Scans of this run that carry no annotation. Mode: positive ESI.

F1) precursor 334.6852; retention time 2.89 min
(102.055,11%)  (116.066,9%)  (157.097,10%)  (167.087,21%)  (183.149,13%)  (184.104,18%)  (197.084,10%)  (201.124,100%)  (212.100,54%)  (227.108,14%)  (229.126,18%)  (229.154,59%)  (261.162,13%)  (309.149,12%)

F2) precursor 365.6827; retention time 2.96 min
(110.072,32%)  (116.070,81%)  (120.065,43%)  (120.079,27%)  (167.081,32%)  (183.142,22%)  (200.110,22%)  (215.084,23%)  (217.143,30%)  (243.083,34%)  (243.129,39%)  (244.162,100%)  (245.124,22%)  (289.132,21%)

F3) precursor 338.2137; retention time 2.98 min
(110.071,5%)  (116.071,100%)  (117.076,5%)  (166.062,6%)  (209.142,6%)  (215.140,11%)  (220.107,6%)  (223.155,4%)  (237.136,26%)  (238.140,3%)  (251.150,9%)  (261.136,3%)

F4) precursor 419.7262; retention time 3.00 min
(116.068,10%)  (133.065,4%)  (183.149,13%)  (213.092,5%)  (217.136,9%)  (229.149,6%)  (230.115,100%)  (231.096,10%)  (231.117,15%)  (245.124,12%)  (246.133,6%)  (252.134,4%)  (337.225,12%)  (365.216,20%)

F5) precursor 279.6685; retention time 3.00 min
(120.082,100%)  (121.084,22%)  (166.088,60%)  (167.117,13%)  (169.131,9%)  (171.148,82%)  (172.157,9%)  (182.119,13%)  (183.133,21%)  (195.114,8%)  (197.121,7%)  (199.146,59%)  (263.139,26%)  (268.201,8%)

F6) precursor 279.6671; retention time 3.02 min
(120.082,100%)  (121.084,8%)  (166.086,74%)  (167.080,13%)  (167.118,9%)  (169.132,19%)  (171.149,82%)  (172.150,9%)  (182.116,16%)  (183.129,14%)  (197.127,14%)  (199.146,48%)  (200.138,8%)  (263.138,29%)

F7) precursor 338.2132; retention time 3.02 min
(116.069,100%)  (117.076,7%)  (166.061,12%)  (178.132,5%)  (229.155,4%)  (233.080,4%)  (237.105,6%)  (237.134,39%)  (238.128,5%)  (244.132,4%)  (251.151,9%)  (261.084,4%)  (261.136,8%)  (296.235,5%)

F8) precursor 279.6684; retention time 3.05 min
(120.081,53%)  (121.088,22%)  (129.105,15%)  (146.036,11%)  (166.085,40%)  (171.148,100%)  (172.151,29%)  (183.134,12%)  (197.133,17%)  (199.142,30%)  (231.124,12%)  (238.107,19%)  (252.203,13%)  (278.127,20%)

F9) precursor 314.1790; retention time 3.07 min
(86.094,30%)  (103.885,6%)  (127.081,5%)  (217.133,100%)  (218.137,14%)  (229.152,26%)  (245.129,73%)  (246.134,10%)  (249.139,6%)  (252.136,8%)  (257.135,9%)  (284.134,6%)  (286.177,6%)  (302.155,10%)

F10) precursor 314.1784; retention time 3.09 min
(120.085,6%)  (166.090,11%)  (201.136,9%)  (217.135,81%)  (218.138,18%)  (227.090,6%)  (229.155,38%)  (245.129,100%)  (246.130,32%)  (253.132,5%)  (257.135,16%)  (263.144,8%)  (284.144,8%)  (302.156,16%)

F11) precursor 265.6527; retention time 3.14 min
(86.097,19%)  (113.094,13%)  (115.091,26%)  (120.082,29%)  (127.084,43%)  (132.066,13%)  (132.103,17%)  (155.084,100%)  (183.146,21%)  (217.130,25%)  (229.138,15%)  (229.157,18%)  (245.133,23%)  (256.139,32%)

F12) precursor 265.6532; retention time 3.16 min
(86.096,36%)  (127.050,12%)  (127.087,55%)  (132.073,11%)  (132.105,17%)  (155.081,100%)  (156.090,12%)  (217.128,19%)  (229.154,34%)  (231.108,13%)  (238.156,14%)  (245.128,11%)  (246.138,12%)  (262.168,15%)

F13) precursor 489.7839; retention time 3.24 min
(116.071,26%)  (171.149,8%)  (173.129,22%)  (199.143,6%)  (201.123,15%)  (203.103,40%)  (226.121,16%)  (229.154,59%)  (230.157,8%)  (326.206,100%)  (327.214,18%)  (328.212,7%)  (340.160,19%)  (453.244,15%)

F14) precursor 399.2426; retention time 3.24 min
(86.099,28%)  (116.068,28%)  (118.090,100%)  (197.129,27%)  (226.122,58%)  (229.152,65%)  (230.113,64%)  (230.155,24%)  (231.177,18%)  (325.189,19%)  (326.191,23%)  (329.182,20%)  (339.214,20%)  (340.205,22%)

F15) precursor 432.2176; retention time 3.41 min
(116.067,10%)  (120.081,100%)  (121.086,9%)  (169.097,10%)  (199.108,7%)  (217.133,5%)  (223.109,32%)  (224.111,7%)  (227.101,10%)  (229.153,12%)  (245.130,9%)  (298.166,6%)  (316.165,8%)  (326.171,6%)

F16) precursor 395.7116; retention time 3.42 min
(116.072,28%)  (117.077,9%)  (136.074,11%)  (166.062,16%)  (209.139,10%)  (229.156,100%)  (230.157,12%)  (237.135,48%)  (245.134,17%)  (261.140,13%)  (324.166,8%)  (350.218,26%)  (376.209,16%)  (387.213,8%)

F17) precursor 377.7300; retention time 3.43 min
(116.073,39%)  (169.137,21%)  (171.113,14%)  (197.130,59%)  (198.120,17%)  (229.125,20%)  (229.155,100%)  (245.090,17%)  (263.141,69%)  (290.146,29%)  (296.200,41%)  (318.136,14%)  (318.194,14%)  (360.192,38%)

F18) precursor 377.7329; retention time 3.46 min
(116.070,10%)  (183.148,8%)  (195.147,6%)  (197.103,4%)  (229.084,4%)  (229.155,100%)  (230.158,6%)  (263.139,7%)  (282.192,10%)  (290.126,4%)  (296.193,6%)  (312.188,7%)  (376.167,4%)  (376.216,8%)

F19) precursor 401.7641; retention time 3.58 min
(116.072,17%)  (166.061,13%)  (183.150,10%)  (211.147,9%)  (223.153,10%)  (229.156,100%)  (230.157,17%)  (234.126,14%)  (235.125,9%)  (243.138,10%)  (251.149,70%)  (252.148,11%)  (364.238,45%)  (376.197,28%)

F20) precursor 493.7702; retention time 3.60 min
(116.071,100%)  (117.071,7%)  (183.149,18%)  (217.138,10%)  (229.156,35%)  (230.156,7%)  (235.144,18%)  (245.128,24%)  (246.138,9%)  (252.134,21%)  (263.141,22%)  (337.221,19%)  (365.215,7%)  (383.229,8%)

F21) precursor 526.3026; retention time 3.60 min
(171.092,19%)  (211.144,12%)  (215.134,26%)  (227.157,29%)  (229.152,14%)  (244.134,18%)  (245.114,11%)  (284.172,9%)  (312.172,42%)  (395.231,37%)  (413.215,24%)  (524.273,10%)  (524.291,10%)  (526.302,100%)

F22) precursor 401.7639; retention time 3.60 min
(110.070,12%)  (178.139,10%)  (183.149,8%)  (211.145,10%)  (221.101,9%)  (223.163,12%)  (229.159,100%)  (230.164,11%)  (233.136,8%)  (249.083,10%)  (251.152,43%)  (252.150,11%)  (261.109,8%)  (364.234,22%)

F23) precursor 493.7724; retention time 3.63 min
(116.070,100%)  (136.075,20%)  (155.086,15%)  (184.104,15%)  (217.131,19%)  (229.154,56%)  (235.148,27%)  (245.126,16%)  (251.140,14%)  (261.127,15%)  (263.138,52%)  (284.134,17%)  (337.226,23%)  (365.221,18%)

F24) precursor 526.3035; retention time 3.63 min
(116.068,34%)  (136.076,23%)  (171.096,25%)  (215.139,50%)  (229.154,100%)  (230.157,27%)  (236.140,23%)  (244.129,25%)  (245.114,28%)  (256.164,21%)  (264.137,32%)  (312.180,25%)  (383.222,21%)  (480.274,24%)

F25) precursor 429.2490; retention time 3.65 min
(116.067,41%)  (147.073,21%)  (166.051,20%)  (215.140,33%)  (229.156,36%)  (244.132,35%)  (283.104,22%)  (296.099,100%)  (298.182,23%)  (299.088,20%)  (316.166,20%)  (324.094,65%)  (427.215,21%)  (429.246,38%)

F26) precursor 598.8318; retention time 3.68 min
(116.069,24%)  (199.109,41%)  (227.099,20%)  (229.158,62%)  (230.112,22%)  (245.113,100%)  (263.140,29%)  (271.168,22%)  (326.199,43%)  (342.177,41%)  (344.182,64%)  (360.187,21%)  (455.260,30%)  (583.326,49%)

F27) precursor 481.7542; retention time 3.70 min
(116.073,64%)  (120.082,100%)  (167.081,26%)  (170.058,20%)  (197.127,22%)  (199.109,26%)  (215.121,22%)  (217.135,39%)  (223.106,54%)  (227.101,20%)  (229.156,43%)  (298.176,21%)  (316.170,20%)  (326.213,20%)

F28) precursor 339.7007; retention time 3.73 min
(86.093,10%)  (105.034,9%)  (116.071,100%)  (117.067,4%)  (183.091,6%)  (185.111,13%)  (186.111,4%)  (212.120,42%)  (213.117,11%)  (240.118,6%)  (244.110,5%)  (280.178,4%)  (325.196,13%)  (326.204,4%)

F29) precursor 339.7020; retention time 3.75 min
(86.092,7%)  (116.071,100%)  (117.078,20%)  (146.060,5%)  (157.082,5%)  (185.111,23%)  (212.028,6%)  (212.117,68%)  (213.125,17%)  (241.113,5%)  (257.140,8%)  (325.135,11%)  (325.201,20%)  (326.205,15%)

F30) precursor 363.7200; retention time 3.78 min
(171.109,19%)  (173.126,17%)  (183.150,39%)  (187.119,19%)  (207.019,20%)  (229.149,100%)  (230.154,32%)  (231.125,18%)  (259.117,22%)  (260.143,62%)  (284.085,20%)  (288.138,45%)  (290.148,19%)  (362.172,20%)

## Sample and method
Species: Staphylococcus epidermidis
Instrument: maXis
Medium: Tryptic Soy Broth
Setting: healthy human skin isolate
Extract: methanol
Material: bacterial culture supernatant extract
Study: Staphylococcus healthy skin isolates
